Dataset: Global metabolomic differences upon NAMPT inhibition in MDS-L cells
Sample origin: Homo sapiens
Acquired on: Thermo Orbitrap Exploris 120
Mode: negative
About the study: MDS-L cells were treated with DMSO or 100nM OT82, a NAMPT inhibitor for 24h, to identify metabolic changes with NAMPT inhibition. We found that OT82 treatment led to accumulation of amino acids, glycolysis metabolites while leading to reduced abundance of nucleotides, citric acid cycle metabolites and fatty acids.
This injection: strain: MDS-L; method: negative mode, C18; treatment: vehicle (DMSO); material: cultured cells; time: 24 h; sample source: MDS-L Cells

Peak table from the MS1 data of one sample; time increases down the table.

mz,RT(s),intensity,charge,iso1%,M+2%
534.985,114,2.0e5,-,-,-
387.166,114,1.8e5,-,-,-
431.192,114,1.4e5,-,-,-
99.045,114,1.2e5,-,-,-
401.218,114,1.0e5,-,-,-
442.993,114,9.0e4,-,-,-
223.028,114,8.3e4,-,-,-
287.186,114,8.2e4,-,-,-
554.346,114,8.0e4,-,-,-
412.983,114,5.8e4,-,-,-
281.103,114,5.8e4,-,-,-
287.223,114,5.6e4,-,-,-
263.165,114,5.6e4,-,-,-
256.192,114,1.7e5,-,-,-
343.213,114,1.4e5,-,-,-
401.302,114,1.1e5,-,-,-
375.239,114,7.6e4,-,-,-
141.092,114,6.3e4,-,-,-
223.020,114,5.4e4,-,-,-
415.161,114,5.2e4,-,-,-
99.020,114,4.9e4,-,-,-
163.040,114,4.6e4,-,-,-
363.122,114,4.6e4,-,-,-
329.233,114,3.1e5,1,24,-
166.040,114,1.3e5,-,-,-
211.046,114,1.2e5,-,-,-
307.159,114,8.9e4,-,-,-
149.010,114,7.9e4,-,-,-
238.102,114,6.4e4,-,-,-
316.148,114,5.9e4,-,-,-
489.234,114,5.7e4,-,-,-
397.187,114,4.9e4,-,-,-
225.062,115,2.8e5,-,-,-
365.141,115,1.6e5,-,-,-
327.145,115,1.5e5,-,-,-
355.112,115,1.2e5,-,-,-
255.160,115,1.2e5,-,-,-
94.925,115,9.8e4,-,-,-
537.238,115,9.7e4,-,-,-
619.289,115,8.0e4,-,-,-
